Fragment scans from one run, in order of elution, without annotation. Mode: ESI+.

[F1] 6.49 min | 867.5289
89.0589 4
133.0857 6
177.1138 5
227.2000 8
228.2035 8
291.2315 4
863.5786 7
864.5591 7
865.5526 12
867.5287 100

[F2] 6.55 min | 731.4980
89.0587 3
133.0843 2
173.1299 2
177.1163 2
227.2014 100
228.2043 16
229.2079 2
359.2768 2
729.9347 2
731.4935 20

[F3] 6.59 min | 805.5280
89.0604 3
325.2708 3
326.2815 3
509.3170 3
629.3655 3
749.4194 2
801.5794 3
802.4839 2
802.5780 4
805.5274 100

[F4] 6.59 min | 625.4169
133.0859 5
227.2013 79
228.2039 13
247.9316 5
393.9666 5
475.9958 5
477.9877 5
540.0089 9
622.0294 100
623.0331 27

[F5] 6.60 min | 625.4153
89.0601 4
133.0873 5
227.2007 100
228.2039 16
246.9221 5
455.9882 5
540.0082 6
558.0150 5
622.0294 93
623.0330 24

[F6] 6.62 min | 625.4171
227.2008 74
228.2033 10
245.9380 5
287.9462 4
393.9677 5
455.9835 5
477.9841 5
540.0055 10
622.0285 100
623.0320 27

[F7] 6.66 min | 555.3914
89.0603 2
133.0859 2
177.1148 2
227.2014 100
228.2038 15
255.2330 7
256.2354 2
509.3659 2
553.3373 2
555.3898 11

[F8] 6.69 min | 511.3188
89.0598 5
95.0866 2
133.0854 7
177.1116 4
227.2010 100
228.2036 17
255.2320 32
256.2362 6
465.3390 2
511.3179 31

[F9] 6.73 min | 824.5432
255.2324 3
256.2362 3
595.3303 2
820.5943 2
821.5939 1
824.5437 100

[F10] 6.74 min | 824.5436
255.2330 4
256.2361 3
595.3321 2
820.5876 2
824.5435 100

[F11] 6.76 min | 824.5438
255.2314 3
256.2363 3
257.2394 1
595.3284 2
820.5927 2
824.5438 100

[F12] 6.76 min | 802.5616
89.0597 7
133.0860 7
177.1124 4
221.1383 2
255.2327 100
256.2365 19
257.2391 1
387.3111 3
799.4895 1
802.5663 6

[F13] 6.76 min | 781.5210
551.3032 1
779.5137 100
781.5209 10

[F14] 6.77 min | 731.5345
89.0599 5
133.0864 7
177.1133 2
255.2323 100
256.2363 18
257.2395 2
507.2777 2
713.5045 11
714.5062 4
731.5334 26

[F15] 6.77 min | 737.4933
507.2770 1
735.4872 100
737.4944 11

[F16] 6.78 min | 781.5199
551.3017 1
779.5132 100
781.5198 10

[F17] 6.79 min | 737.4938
507.2787 1
735.4870 100
737.4937 11

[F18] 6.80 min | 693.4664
463.2515 1
691.4608 100
693.4667 10

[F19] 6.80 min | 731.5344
89.0595 5
133.0855 6
177.1121 2
255.2322 100
256.2360 17
507.2750 2
669.4784 2
713.5054 5
714.5120 2
731.5344 16

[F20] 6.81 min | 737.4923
735.4865 100
737.4933 10

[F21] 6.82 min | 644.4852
89.0596 4
133.0861 4
177.1127 2
255.2325 100
256.2358 18
419.2262 2
625.4516 11
626.4562 3
642.4791 35
644.4849 3

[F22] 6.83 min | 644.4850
89.0597 4
133.0856 5
255.2325 100
256.2359 18
257.2380 2
419.2254 2
625.4524 11
626.4562 4
642.4791 39
644.4854 3

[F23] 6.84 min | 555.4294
89.0598 2
133.0863 3
177.1124 2
255.2325 100
256.2365 19
257.2392 2
331.1719 1
537.4008 14
538.4055 4
555.4301 6

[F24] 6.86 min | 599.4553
89.0597 4
133.0858 4
177.1129 2
255.2323 100
256.2358 17
257.2391 2
375.2009 1
581.4255 13
582.4290 4
599.4551 11

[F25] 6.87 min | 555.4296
89.0596 3
133.0863 4
255.2324 100
256.2358 18
257.2375 2
331.1741 1
537.4000 14
538.4052 4
539.4111 1
555.4310 5

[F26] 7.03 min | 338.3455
100.0791 7
109.1011 7
147.9623 12
176.1716 8
208.1694 7
269.2577 8
308.9097 7
309.8935 12
321.3159 16
338.3453 100

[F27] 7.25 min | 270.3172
97.0967 8
99.1135 7
102.0904 7
270.3182 100

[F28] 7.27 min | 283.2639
83.0857 11
85.1013 7
137.1350 9
139.1492 5
177.1134 8
222.1079 7
247.2473 6
259.8879 6
265.2498 7
283.2656 100

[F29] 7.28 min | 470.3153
89.0606 6
95.0866 5
109.0992 5
133.0840 4
144.0742 5
166.0920 9
188.1036 5
239.2373 10
283.2634 100
284.2680 33

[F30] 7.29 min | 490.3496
81.0688 4
89.0600 11
133.0856 13
177.1102 4
232.1291 5
255.2330 8
283.2627 100
284.2671 21
488.2956 8
488.8007 5

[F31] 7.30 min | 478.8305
80.0537 3
87.0436 6
89.0612 19
133.0855 13
171.1355 6
177.1128 7
199.1742 3
239.2347 6
283.2642 100
284.2665 22

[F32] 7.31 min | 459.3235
80.0555 5
89.0596 17
133.0860 20
155.0959 3
175.0957 3
177.1103 10
221.1409 3
239.2386 4
283.2633 100
284.2709 19

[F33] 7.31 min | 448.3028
89.0595 9
95.0872 4
133.0842 6
183.1789 6
239.2387 12
255.2348 6
256.2394 4
283.2622 100
284.2664 23
377.2184 5

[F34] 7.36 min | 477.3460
99.0816 11
133.0881 5
157.1287 9
245.0118 5
255.2333 100
256.2379 21
283.1454 5
283.2631 17
387.3143 5
475.1855 5

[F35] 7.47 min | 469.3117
89.0614 10
186.0563 5
262.0461 4
283.2332 5
283.2626 16
351.2906 5
415.2903 4
466.3776 4
466.5375 10
469.3160 100

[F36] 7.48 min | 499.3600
89.0593 3
123.1242 2
124.0800 3
166.1208 2
171.0167 3
202.8514 3
261.0974 2
309.2769 2
497.3533 5
499.3569 100

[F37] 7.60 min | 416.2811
119.0836 9
134.1068 9
136.0378 8
271.2107 10
342.2680 9
370.2707 10
398.2648 47
399.2737 20
414.2885 12
416.2762 100

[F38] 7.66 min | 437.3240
87.0443 3
90.0612 3
98.9841 8
135.1180 3
172.9310 3
272.2440 3
274.1769 4
347.8221 3
435.2002 3
437.3211 100

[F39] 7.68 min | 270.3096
85.1000 100
95.0838 85
187.1336 77

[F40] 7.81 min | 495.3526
89.0590 20
90.0639 3
95.0879 3
133.0875 21
177.1127 12
221.1375 4
265.1614 3
309.1933 4
311.2944 100
312.2984 22

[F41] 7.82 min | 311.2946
81.0737 8
89.0588 5
95.0734 7
102.0881 6
112.1113 8
129.0928 6
145.1023 5
149.1367 7
308.9056 7
311.2925 100

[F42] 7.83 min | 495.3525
87.0434 2
89.0598 20
133.0858 29
155.1008 3
177.1134 19
199.1262 3
221.1361 3
311.2952 100
312.2982 22
313.3022 3

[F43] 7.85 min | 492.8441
85.1043 3
87.0450 5
89.0592 19
133.0852 26
177.1119 14
221.1380 10
267.2678 3
283.1844 3
311.2951 100
312.2986 20

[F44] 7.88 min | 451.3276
83.0872 8
85.1011 6
89.0586 31
133.0856 21
177.1124 19
239.1476 4
267.2672 5
311.2959 100
312.2979 19
313.2963 5

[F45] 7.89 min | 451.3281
89.0609 31
102.0660 5
109.1029 7
133.0854 38
137.1330 6
177.1145 16
221.1412 6
267.2695 6
311.2954 100
312.2957 21

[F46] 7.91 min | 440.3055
87.0434 27
89.0557 25
96.0895 28
99.1192 28
113.1333 29
125.1101 33
166.0909 35
292.0610 28
311.3010 100
438.5011 51

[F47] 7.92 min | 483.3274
81.0292 8
87.0459 10
97.0789 10
117.0929 8
200.0136 8
244.0439 8
248.1974 7
312.2972 9
432.2595 10
483.3338 100

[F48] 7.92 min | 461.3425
207.7692 8
217.9521 8
242.1296 9
283.1172 8
283.2637 100
284.2655 18
309.2718 8
311.2999 15
401.2427 8
459.2694 8

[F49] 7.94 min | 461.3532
89.0587 10
95.0849 10
113.1319 9
165.0951 11
199.1498 8
283.2353 7
283.2646 100
284.2711 22
311.2946 15
410.2342 16

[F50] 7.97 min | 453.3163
163.1464 48
180.9576 85
196.9519 55
218.0205 58
221.9644 91
283.1660 100
301.1904 48
376.1149 82
411.2625 55

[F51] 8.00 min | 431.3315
85.1038 9
95.0910 13
103.0425 9
111.1133 9
115.0740 10
165.0897 12
193.0908 8
281.1109 11
283.2666 22
311.2959 100

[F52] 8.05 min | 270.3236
84.0812 93
85.1025 100
97.1078 93
268.2978 67

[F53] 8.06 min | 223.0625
119.0504 27
121.1001 37
155.9718 27
156.9858 26
177.9575 92
190.9997 42
196.9726 38
200.9708 83
203.8802 30
223.0607 100

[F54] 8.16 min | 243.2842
85.0988 100
100.9753 25
141.1586 29
151.1027 26
211.8553 28

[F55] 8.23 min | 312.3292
95.0511 69
177.1113 72
241.1343 56
268.2863 72
288.1815 81
293.2807 62
310.3180 100

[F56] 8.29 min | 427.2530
95.0840 11
109.1008 100
127.1110 20
194.9994 13
198.9960 13
213.0054 16
214.9831 13
229.0007 18
393.3770 23
427.2498 67

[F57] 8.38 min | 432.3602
98.9840 18
151.0748 12
152.0804 13
164.0797 8
179.1064 10
189.0926 15
191.1068 100
283.2645 9
415.3550 8
432.3604 81

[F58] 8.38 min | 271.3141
85.1001 62
153.1049 23
201.8877 14
271.3159 100

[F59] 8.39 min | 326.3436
89.0701 7
97.0628 8
133.0885 10
144.1393 7
195.1810 8
284.2111 10
284.2895 25
288.0667 7
324.3296 7
326.3450 100

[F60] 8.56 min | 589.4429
101.0957 14
115.1109 62
117.0904 100
118.0929 8
135.1055 8
173.1535 42
175.1333 46
227.2002 15
233.1743 28
587.4099 19

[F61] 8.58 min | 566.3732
227.2021 39
233.1756 9
282.2787 10
283.2653 14
299.3106 7
310.3074 23
311.3145 10
327.3349 9
564.4026 15
566.3712 100

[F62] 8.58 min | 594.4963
115.1105 7
173.1558 17
175.1309 8
310.3116 15
311.2935 19
339.3257 100
340.3259 12
341.3339 10
577.4747 15
594.4917 8

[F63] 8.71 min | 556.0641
117.0892 24
166.1269 7
175.1348 33
186.1243 6
233.1760 9
273.1683 8
371.2403 7
551.3059 8
553.4077 100
554.4183 51

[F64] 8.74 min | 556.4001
87.0432 17
99.0800 17
117.0905 93
186.1265 35
215.1479 22
233.1725 45
244.1637 21
291.2176 19
553.4098 100
554.4127 57

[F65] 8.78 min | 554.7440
99.0785 18
108.0858 30
117.0913 60
133.0884 14
167.1497 14
175.1319 100
186.1229 31
204.1597 19
227.2024 42
233.1772 29

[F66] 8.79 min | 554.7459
81.0311 35
99.0776 14
117.0913 100
175.1312 95
186.1206 23
233.1734 49
244.1669 38
273.1868 17
291.2201 23
487.3240 15

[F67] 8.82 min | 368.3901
117.0920 5
184.1850 5
186.1927 7
199.1667 8
200.1956 6
233.2306 4
256.2586 6
285.1234 5
299.0679 7
368.3871 100

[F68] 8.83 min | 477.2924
87.0476 6
98.9841 100
100.9887 2
116.9958 3
124.9371 2
267.1682 11
307.1137 3
309.1132 2
435.3598 26
436.3461 3

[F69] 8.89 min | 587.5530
117.0936 19
154.1275 12
161.1179 13
203.1309 14
233.1740 13
246.9384 15
584.5727 13
585.3959 19
585.4444 12
587.5528 100

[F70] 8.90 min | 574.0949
81.0303 38
117.0904 100
118.0943 18
166.1275 17
175.1340 88
186.1249 42
215.1467 31
233.1768 39
273.1934 21
572.4233 18

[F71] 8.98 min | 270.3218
81.0708 73
85.1017 80
119.0843 77
226.2527 100
233.2217 60
238.2110 73

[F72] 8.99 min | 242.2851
85.1010 16
240.7439 4
242.2817 100

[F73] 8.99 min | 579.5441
99.0799 37
117.0929 42
175.1268 39
177.1164 38
243.0825 46
255.2307 100
282.2748 75
310.3112 72
311.3003 43
324.2927 49

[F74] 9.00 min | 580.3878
81.0324 13
117.0913 46
175.1329 24
255.2340 12
273.1935 17
282.2780 14
313.1898 15
324.2879 22
577.3765 14
580.3888 100

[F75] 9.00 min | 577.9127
99.0795 41
117.0912 100
175.1312 52
186.1257 86
233.1734 45
244.1653 23
255.2316 24
291.2141 32
324.2907 22
575.3818 28

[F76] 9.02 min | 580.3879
115.0751 30
117.0912 18
157.1251 12
175.1336 33
255.2294 15
280.2653 13
283.2721 15
324.2859 12
577.3875 13
580.3895 100

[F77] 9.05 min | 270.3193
85.1009 6
113.0916 5
137.1329 6
141.1658 5
167.9429 12
209.2091 4
245.8177 4
252.1059 5
270.3184 100

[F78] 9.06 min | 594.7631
99.0800 21
117.0900 100
175.1347 54
186.1263 18
215.1532 23
233.1739 42
291.2170 17
309.3315 22
310.3110 46
311.2950 51

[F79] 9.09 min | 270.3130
124.0903 3
152.0712 3
197.0909 2
244.9644 2
268.0897 2
270.3153 100

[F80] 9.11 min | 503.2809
180.9879 10
233.1736 12
233.8025 16
255.2328 11
372.1917 10
398.4547 16
399.2229 11
501.3396 14
501.3622 20
503.2877 100

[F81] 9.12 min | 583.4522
108.0886 13
117.0896 62
146.1153 11
175.1306 27
233.1763 32
255.2436 13
299.1963 17
565.4145 12
581.4420 48
583.4545 100

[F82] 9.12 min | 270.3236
85.1010 56
126.1315 100
142.9445 75
219.8729 66
242.2570 91

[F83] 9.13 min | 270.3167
115.1319 7
169.0661 5
191.0824 7
217.1591 11
227.2640 8
270.3133 100

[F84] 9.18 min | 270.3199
85.1024 4
97.0998 4
193.1974 3
270.3168 100

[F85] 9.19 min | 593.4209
81.0314 44
117.0915 100
175.1340 98
186.1223 27
215.1438 58
233.1745 49
244.1662 26
273.1928 28
291.2146 32
311.3010 27

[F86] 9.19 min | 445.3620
149.0214 59
188.0789 49
188.1008 71
205.1250 51
223.0705 45
359.0270 42
428.3756 45
429.2879 45
443.3027 94
443.3359 100

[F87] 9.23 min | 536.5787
87.0424 28
180.9029 16
281.2959 28
282.2778 98
283.2871 22
284.2896 23
299.3101 40
367.0982 21
432.9381 13
536.5810 100

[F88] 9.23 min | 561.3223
87.0404 9
124.0877 17
282.2781 28
299.3148 12
310.3145 46
327.3303 14
515.3219 9
559.3838 100
559.4490 9
561.3252 92

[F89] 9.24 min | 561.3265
124.0881 20
282.2813 85
299.3038 25
310.3108 71
327.3467 23
558.3756 20
559.3781 95
559.4719 20
559.5284 22
561.3224 100

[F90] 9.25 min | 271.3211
210.2085 40
216.0814 36
252.1730 62
254.2411 49
271.3203 100

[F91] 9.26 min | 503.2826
87.0443 9
171.1448 6
177.1170 8
231.8996 7
235.1056 7
295.2924 8
309.2804 9
501.2383 7
501.3060 28
503.2792 100

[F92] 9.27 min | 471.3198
93.0702 64
98.9809 92
113.0582 79
132.1104 95
173.8778 100
206.1355 59
413.3834 64
451.3466 64
468.3295 74
468.9621 62

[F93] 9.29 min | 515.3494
84.0451 46
98.9838 100
116.9933 19
171.1381 17
177.1227 28
189.1632 17
265.2880 25
267.1768 18
435.3513 17
512.5124 19

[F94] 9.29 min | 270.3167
85.1030 8
168.1852 5
270.3135 100

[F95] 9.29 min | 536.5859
87.0414 13
95.0873 20
198.8960 11
198.9086 14
282.2801 100
283.2798 12
299.3043 37
327.2064 11
346.8708 10
364.1742 9

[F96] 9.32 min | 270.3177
111.0814 4
141.0707 3
149.1339 3
241.1039 2
255.2680 4
270.3153 100

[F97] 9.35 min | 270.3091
85.1060 100
191.8914 83
251.2032 41

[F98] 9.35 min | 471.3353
87.0444 10
98.9814 8
124.0846 7
133.0627 7
204.1075 7
227.1382 13
331.2234 8
426.2704 10
469.2081 7
471.3322 100

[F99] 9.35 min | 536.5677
198.9097 17
255.2284 12
281.2979 32
282.2818 100
283.2817 37
284.2896 22
299.3039 13
363.1727 9
371.1015 10
536.5742 95

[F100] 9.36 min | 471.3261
87.0423 6
98.9863 16
108.0865 9
146.0748 6
147.1154 6
425.2953 9
437.1712 5
468.3170 7
468.4193 8
471.3275 100

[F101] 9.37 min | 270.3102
85.1034 100
156.0132 37
233.2273 44
260.2785 33

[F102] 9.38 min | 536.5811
87.0457 11
198.9082 12
256.2574 7
281.2896 10
282.2830 58
283.2764 13
284.2918 11
299.3034 11
371.0919 9
536.5782 100

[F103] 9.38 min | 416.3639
123.0820 14
150.0692 16
151.0739 91
152.0806 11
163.0762 5
177.0915 14
191.1034 7
193.1167 6
205.1225 10
416.3657 100

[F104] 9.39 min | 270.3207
85.1015 100
141.1654 21
143.0889 30
196.0776 16
209.1399 35

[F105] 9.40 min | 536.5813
198.9186 9
255.2304 10
256.2635 11
281.2979 23
282.2794 83
283.2801 26
284.2910 15
299.3029 9
520.5155 9
536.5833 100

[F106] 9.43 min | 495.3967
85.1016 16
98.9839 100
100.9890 16
133.0877 12
165.0865 10
203.1238 10
267.1705 40
435.3597 47
436.3620 28
457.3438 11

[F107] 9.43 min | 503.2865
90.9754 9
187.1417 8
233.1765 9
335.2123 7
415.2358 9
458.3179 10
501.2389 8
501.3399 18
501.5067 7
503.2821 100

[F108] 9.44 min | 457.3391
147.0837 6
172.0137 10
199.0644 9
410.4746 7
415.3870 8
454.2617 5
455.3362 7
455.4606 10
455.5151 6
457.3426 100

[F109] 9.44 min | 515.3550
84.0455 13
98.9627 8
98.9830 18
239.1640 10
267.1722 18
282.2177 10
283.2874 13
512.4775 17
513.4558 9
515.3513 100

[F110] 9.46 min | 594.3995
89.0630 13
141.0876 12
227.2001 31
283.2626 16
310.3152 29
311.2909 31
425.2372 12
591.9274 24
592.5348 13
594.4050 100

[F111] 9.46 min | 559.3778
87.0436 25
124.0880 44
166.1298 10
175.1429 16
189.1600 12
264.2638 17
515.3016 10
556.3680 10
556.5334 14
559.3781 100

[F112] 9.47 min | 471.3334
87.0430 9
98.9860 7
199.0435 8
205.0949 7
283.1685 7
401.0023 9
409.2195 7
468.4023 10
469.2304 12
471.3293 100

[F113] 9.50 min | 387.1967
87.0411 9
118.0928 6
132.0910 7
172.0880 6
193.1220 6
205.1905 7
341.1916 12
385.2575 50
385.2970 15
387.1991 100

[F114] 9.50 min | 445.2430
140.0377 7
285.1261 7
341.0265 9
341.1895 7
399.2449 15
400.2423 15
443.1735 11
443.2935 27
443.3423 12
445.2438 100

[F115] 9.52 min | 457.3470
123.1117 7
155.0199 4
223.1223 6
241.1552 6
283.2834 4
289.1553 8
454.4442 4
455.3296 4
457.3432 100

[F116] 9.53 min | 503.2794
115.0761 12
166.0950 10
255.2346 10
317.1342 12
403.2422 10
448.8940 8
500.5240 11
501.2958 20
501.3614 13
503.2847 100

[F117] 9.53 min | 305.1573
87.0360 9
91.0568 9
108.0460 9
127.1165 11
171.0104 5
196.0743 7
242.1035 9
305.1584 100

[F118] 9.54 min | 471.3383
98.9840 88
141.0561 79
149.1322 94
189.1644 47
270.3180 68
279.2780 73
380.3256 62
417.2586 50
468.5431 47
469.3893 100

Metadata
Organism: Homo sapiens
Acquired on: maXis impact HD
Sample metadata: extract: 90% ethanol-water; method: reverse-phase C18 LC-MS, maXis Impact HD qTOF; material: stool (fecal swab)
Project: American Gut Phase 1 - Metabolomics
Tags: human, stool, fecal, metabolome
